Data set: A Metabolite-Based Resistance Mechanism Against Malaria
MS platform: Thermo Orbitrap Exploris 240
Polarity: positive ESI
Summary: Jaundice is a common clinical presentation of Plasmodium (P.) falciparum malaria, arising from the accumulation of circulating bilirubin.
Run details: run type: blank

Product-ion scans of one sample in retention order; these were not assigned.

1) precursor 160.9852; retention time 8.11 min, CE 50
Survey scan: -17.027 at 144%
66.8168;91
139.1595;88
157.5691;100

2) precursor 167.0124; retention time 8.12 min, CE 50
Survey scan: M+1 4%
44.9797;49
84.9598;100
112.0440;41
132.1438;47

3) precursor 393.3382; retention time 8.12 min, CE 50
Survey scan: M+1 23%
54.0041;16
72.9505;13
236.1438;14
250.1606;21
251.1671;15
322.2522;100

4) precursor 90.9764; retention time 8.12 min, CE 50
45.3534;77
73.8090;100

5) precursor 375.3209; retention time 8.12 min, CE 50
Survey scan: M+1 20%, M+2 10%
79.7588;89
93.6678;100
114.3759;96
137.9902;100
157.9544;91
320.6643;92

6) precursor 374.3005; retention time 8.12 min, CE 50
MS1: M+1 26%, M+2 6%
80.7494;100
112.7736;100

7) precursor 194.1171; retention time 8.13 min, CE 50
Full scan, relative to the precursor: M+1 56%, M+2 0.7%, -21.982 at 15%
58.0650;36
107.0488;27
135.0440;100
144.0100;6
194.1174;52

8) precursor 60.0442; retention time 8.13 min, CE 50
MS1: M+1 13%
42.0337;2
43.0178;40
60.0443;100

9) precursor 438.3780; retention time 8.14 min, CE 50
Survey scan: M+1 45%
61.0294;93
92.8734;95
174.1572;100
261.2313;92

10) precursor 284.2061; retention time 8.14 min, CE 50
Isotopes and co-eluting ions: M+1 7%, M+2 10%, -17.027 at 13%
55.4524;85
84.7218;78
97.6606;76
121.8846;100
262.7232;87

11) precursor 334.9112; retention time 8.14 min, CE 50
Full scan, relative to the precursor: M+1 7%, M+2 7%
56.0469;96
69.1166;89
117.6265;98
117.7729;98
214.3749;100

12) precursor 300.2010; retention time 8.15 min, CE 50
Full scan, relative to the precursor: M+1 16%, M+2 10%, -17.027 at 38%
89.0596;100
96.8973;67
102.5257;67
116.8904;69
266.4780;74

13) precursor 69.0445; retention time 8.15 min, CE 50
69.0447;100

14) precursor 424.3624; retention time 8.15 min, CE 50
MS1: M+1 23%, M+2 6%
177.9605;77
321.3533;92
359.0822;91
415.3774;100

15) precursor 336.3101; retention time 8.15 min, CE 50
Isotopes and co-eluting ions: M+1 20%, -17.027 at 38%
73.6587;89
113.3106;84
118.6063;100
133.2719;78
232.4585;87

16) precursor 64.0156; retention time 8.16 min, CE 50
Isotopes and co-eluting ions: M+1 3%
49.5629;93
51.0397;100
53.0417;76
54.9672;85

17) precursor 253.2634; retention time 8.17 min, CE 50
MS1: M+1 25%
54.8092;50
83.5103;42
88.8563;41
253.2629;100

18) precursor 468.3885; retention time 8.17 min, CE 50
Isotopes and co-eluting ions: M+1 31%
108.0719;97
206.7955;88
227.2875;97
441.4995;100

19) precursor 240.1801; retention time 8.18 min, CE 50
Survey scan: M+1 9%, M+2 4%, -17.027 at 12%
61.0460;83
66.7159;92
104.2475;90
111.4258;100

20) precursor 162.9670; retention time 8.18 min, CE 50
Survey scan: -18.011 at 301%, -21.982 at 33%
50.2573;100
79.0242;73
93.9884;77
152.2163;78

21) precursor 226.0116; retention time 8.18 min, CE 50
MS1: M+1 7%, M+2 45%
50.8854;74
57.1628;80
72.5268;69
73.4330;65
101.6345;71
108.7113;67
109.0465;79
127.3533;100

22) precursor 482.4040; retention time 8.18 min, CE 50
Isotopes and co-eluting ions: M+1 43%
89.0597;100
103.0985;68
405.7843;70
416.6672;76

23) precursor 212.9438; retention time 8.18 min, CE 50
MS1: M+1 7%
50.0251;78
52.1655;89
82.2529;100
150.9664;81

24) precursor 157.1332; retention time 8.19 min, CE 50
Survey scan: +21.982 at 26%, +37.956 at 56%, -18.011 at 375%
98.4980;73
136.0273;100

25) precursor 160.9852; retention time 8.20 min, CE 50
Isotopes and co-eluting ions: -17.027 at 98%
53.6568;79
57.8673;80
65.1649;100
81.7443;81
83.0808;80
95.0507;83
133.2849;75
138.4918;81
157.8971;81

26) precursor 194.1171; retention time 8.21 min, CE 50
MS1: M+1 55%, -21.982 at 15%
58.0651;32
107.0493;26
135.0437;100
194.1174;70

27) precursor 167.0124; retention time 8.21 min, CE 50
40.3317;68
43.8692;67
68.2652;70
68.7347;63
70.4819;60
71.4159;59
84.9597;100
112.6404;74
127.8596;60

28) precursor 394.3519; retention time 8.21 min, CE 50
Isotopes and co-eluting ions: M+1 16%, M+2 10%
56.5317;98
230.1915;100

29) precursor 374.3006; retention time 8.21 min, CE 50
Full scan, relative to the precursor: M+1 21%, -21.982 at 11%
62.0709;89
69.0793;96
188.2015;88
211.1184;100

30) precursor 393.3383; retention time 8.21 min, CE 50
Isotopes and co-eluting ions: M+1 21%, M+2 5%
131.0378;18
156.9523;20
251.1646;22
322.2519;100

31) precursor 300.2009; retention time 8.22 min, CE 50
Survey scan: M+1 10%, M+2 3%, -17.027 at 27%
62.6479;89
89.0594;100
207.6118;77
226.8486;84

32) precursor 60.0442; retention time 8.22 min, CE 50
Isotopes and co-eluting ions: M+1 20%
42.0338;2
43.0178;35
60.0443;100

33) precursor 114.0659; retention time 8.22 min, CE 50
44.0494;100
72.0809;68
86.0596;20
114.0656;90

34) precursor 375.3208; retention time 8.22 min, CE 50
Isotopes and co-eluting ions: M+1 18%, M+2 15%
69.5153;81
90.0206;78
92.7905;85
108.4288;87
228.4324;100
275.1537;73
305.2985;77

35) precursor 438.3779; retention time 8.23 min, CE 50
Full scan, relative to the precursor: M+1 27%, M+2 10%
77.8823;90
173.8111;84
174.2766;100
196.7145;87

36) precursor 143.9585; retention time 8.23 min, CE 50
52.2603;19
72.0807;100
88.4268;19
131.9544;23

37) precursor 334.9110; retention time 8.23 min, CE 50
53.6039;100
57.0576;96
143.2507;94
285.2573;93

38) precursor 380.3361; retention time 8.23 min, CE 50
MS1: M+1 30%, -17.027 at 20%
87.2066;82
167.8836;100
182.9729;79
190.5410;75

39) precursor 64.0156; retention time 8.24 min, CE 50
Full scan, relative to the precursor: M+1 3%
40.5676;100
54.3898;88

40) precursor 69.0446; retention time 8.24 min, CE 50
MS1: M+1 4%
45.1507;8
49.1136;9
57.1642;8
58.3749;12
69.0447;100

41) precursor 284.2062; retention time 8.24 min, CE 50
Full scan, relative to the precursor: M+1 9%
54.6494;91
171.5213;100
174.6616;80

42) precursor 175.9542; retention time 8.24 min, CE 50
47.7639;71
52.1269;100
53.0404;76
57.5333;80
59.4074;93
66.5116;77
71.1262;76
75.6331;83
86.3481;78
97.3361;79
109.8989;84

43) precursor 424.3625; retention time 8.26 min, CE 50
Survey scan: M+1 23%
73.9745;83
160.8346;96
324.0669;98
403.2246;100

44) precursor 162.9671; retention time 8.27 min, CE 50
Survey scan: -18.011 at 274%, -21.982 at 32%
47.4129;95
69.9451;100
79.1414;100
88.7388;92
111.6509;87
124.1294;93
125.0874;85

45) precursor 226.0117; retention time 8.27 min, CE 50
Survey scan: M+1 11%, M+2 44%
57.7124;86
61.1543;85
87.1394;89
94.7053;100
192.7354;80

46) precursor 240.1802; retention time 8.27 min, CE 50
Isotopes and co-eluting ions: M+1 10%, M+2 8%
56.1467;86
77.6022;100
114.0203;95
149.2159;87
166.0888;90

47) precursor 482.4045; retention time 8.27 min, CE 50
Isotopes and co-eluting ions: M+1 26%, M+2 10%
70.9465;91
145.9583;95
252.1931;100
277.7748;96

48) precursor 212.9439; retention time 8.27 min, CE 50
81.0482;94
118.9598;89
183.0688;100
187.9913;93

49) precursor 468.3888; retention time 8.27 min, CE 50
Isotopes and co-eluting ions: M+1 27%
117.1905;78
139.1727;73
240.6544;100
300.4812;81

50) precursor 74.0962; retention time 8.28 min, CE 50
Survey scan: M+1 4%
46.0650;11
74.0963;100

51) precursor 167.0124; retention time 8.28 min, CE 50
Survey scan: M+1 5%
42.5365;53
46.2040;42
48.4942;48
50.5402;54
52.2080;54
63.3306;46
67.6190;48
72.8355;45
84.9597;100
105.1584;46
130.7213;51
155.3316;51

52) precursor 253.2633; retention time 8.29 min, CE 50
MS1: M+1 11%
78.9278;44
114.7897;35
143.5706;36
191.0784;39
253.2642;100

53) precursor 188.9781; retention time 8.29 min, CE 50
60.0542;92
78.0521;93
97.4201;90
116.6699;97
116.9048;100

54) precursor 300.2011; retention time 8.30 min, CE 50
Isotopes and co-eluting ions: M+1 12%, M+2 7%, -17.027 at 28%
97.5987;100
97.6074;77
104.9528;79
199.7597;81

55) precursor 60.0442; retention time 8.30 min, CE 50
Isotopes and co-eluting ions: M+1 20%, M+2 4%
43.0177;38
60.0443;100

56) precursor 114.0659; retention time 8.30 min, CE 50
44.0494;100
55.8976;15
63.8951;16
72.0808;62
114.0662;57

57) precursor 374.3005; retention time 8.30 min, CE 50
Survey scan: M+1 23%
58.4359;94
63.6434;88
98.8070;100
100.3685;86
144.6522;91

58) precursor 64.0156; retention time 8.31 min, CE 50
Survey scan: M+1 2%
46.3391;100
49.6706;90
51.7865;96
54.0800;88

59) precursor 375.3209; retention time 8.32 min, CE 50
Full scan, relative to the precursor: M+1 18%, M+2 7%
51.0647;92
64.9571;100
121.0908;96
315.0332;86

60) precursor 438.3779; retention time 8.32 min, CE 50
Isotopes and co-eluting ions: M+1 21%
55.5565;100
55.9080;77
81.3695;80
83.8201;81
84.8336;99
97.1750;83

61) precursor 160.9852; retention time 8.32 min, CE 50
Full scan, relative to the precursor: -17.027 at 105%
44.4031;100
47.1157;90
125.0927;94
156.4719;96
159.4275;96

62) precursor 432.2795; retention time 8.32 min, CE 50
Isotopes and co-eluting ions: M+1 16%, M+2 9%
60.4537;87
92.3643;97
114.8578;83
124.7787;87
128.3503;96
202.7957;93
367.4499;100

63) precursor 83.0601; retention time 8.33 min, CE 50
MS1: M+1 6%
42.0338;100
83.0602;43

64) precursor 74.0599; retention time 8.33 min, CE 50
46.0650;100
74.0600;12

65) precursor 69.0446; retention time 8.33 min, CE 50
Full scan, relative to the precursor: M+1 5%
58.1446;8
69.0447;100

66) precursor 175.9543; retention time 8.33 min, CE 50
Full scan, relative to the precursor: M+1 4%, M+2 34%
50.5483;55
71.4724;45
93.9010;59
117.6252;46
134.9281;100
148.4958;45

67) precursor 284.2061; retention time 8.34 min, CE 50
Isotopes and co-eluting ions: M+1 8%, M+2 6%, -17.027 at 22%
65.5163;84
65.9635;77
73.6792;86
76.4673;83
76.4787;100
88.8312;84
116.7921;93
118.2069;80
158.4707;86
247.8434;83

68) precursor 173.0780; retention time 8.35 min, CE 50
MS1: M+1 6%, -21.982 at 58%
65.9360;99
101.1394;88
154.9578;85
173.0799;100

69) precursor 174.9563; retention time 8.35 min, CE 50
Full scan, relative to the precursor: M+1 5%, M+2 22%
57.9006;67
89.8341;69
98.3045;58
102.6827;61
133.9302;100

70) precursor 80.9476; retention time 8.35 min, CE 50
45.1714;58
58.5077;53
61.9741;69
69.0192;50
80.9479;100

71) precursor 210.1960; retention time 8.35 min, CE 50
49.2304;79
64.9267;99
72.9390;100
73.2054;86
152.6926;91
162.9102;87

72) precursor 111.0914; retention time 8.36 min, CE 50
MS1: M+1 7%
70.0650;19
111.0915;100

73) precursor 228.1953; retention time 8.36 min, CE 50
67.0541;100

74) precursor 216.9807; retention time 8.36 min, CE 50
60.9911;85
79.5046;94
94.4033;100
196.7240;89

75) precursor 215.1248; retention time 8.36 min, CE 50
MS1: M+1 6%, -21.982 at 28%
51.9978;78
106.0035;87
124.1414;100
143.9616;77

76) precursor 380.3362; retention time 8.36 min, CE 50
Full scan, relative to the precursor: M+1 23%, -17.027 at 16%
95.1233;91
99.6808;93
108.3958;94
182.4723;88
195.4458;86
202.8794;87
304.6190;100

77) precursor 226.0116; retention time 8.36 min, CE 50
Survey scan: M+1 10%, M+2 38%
95.5263;83
125.2991;100
213.6528;98

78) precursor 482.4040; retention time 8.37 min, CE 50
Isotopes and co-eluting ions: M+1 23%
70.0036;53
79.0648;47
89.0598;100
134.9794;48

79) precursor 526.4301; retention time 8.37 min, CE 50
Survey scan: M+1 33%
57.3659;63
68.8846;50
76.2104;47
88.3685;52
89.0596;100
127.4811;75

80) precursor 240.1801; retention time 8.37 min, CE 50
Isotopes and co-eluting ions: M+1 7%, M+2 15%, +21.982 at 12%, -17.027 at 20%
53.3173;82
82.0032;95
137.1498;84
238.5726;100

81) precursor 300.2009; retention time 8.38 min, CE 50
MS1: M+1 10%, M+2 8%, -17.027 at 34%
62.9874;80
76.9133;70
89.0595;100
169.8321;71

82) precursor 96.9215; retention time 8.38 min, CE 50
41.2417;97
44.4236;95
51.7806;97
94.9866;100

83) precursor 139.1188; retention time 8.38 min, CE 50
42.0337;8
44.9296;5
52.9630;4
70.0651;8
91.0349;5
92.1103;17
98.0967;12
100.0071;6
111.0918;14
121.0409;5
139.1227;100

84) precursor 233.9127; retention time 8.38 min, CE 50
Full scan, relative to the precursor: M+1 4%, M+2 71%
60.6837;100
71.5586;91
75.0422;84
103.0462;93
152.9489;94

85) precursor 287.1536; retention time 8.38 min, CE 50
64.6340;36
177.0668;63
180.0804;100

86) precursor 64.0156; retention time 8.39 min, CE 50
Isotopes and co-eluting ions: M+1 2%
46.1947;100
49.2183;94

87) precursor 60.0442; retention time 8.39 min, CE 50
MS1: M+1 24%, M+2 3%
43.0178;35
60.0443;100

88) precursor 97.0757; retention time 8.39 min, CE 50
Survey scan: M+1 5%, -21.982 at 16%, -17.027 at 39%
97.0756;100

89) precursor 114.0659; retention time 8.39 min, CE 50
44.0494;80
58.0650;20
65.0007;13
72.0808;38
114.0658;100

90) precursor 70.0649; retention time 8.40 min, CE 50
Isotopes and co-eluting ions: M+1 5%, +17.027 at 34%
46.8082;22
70.0652;100

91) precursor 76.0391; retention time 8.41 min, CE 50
57.1602;81
76.0396;100
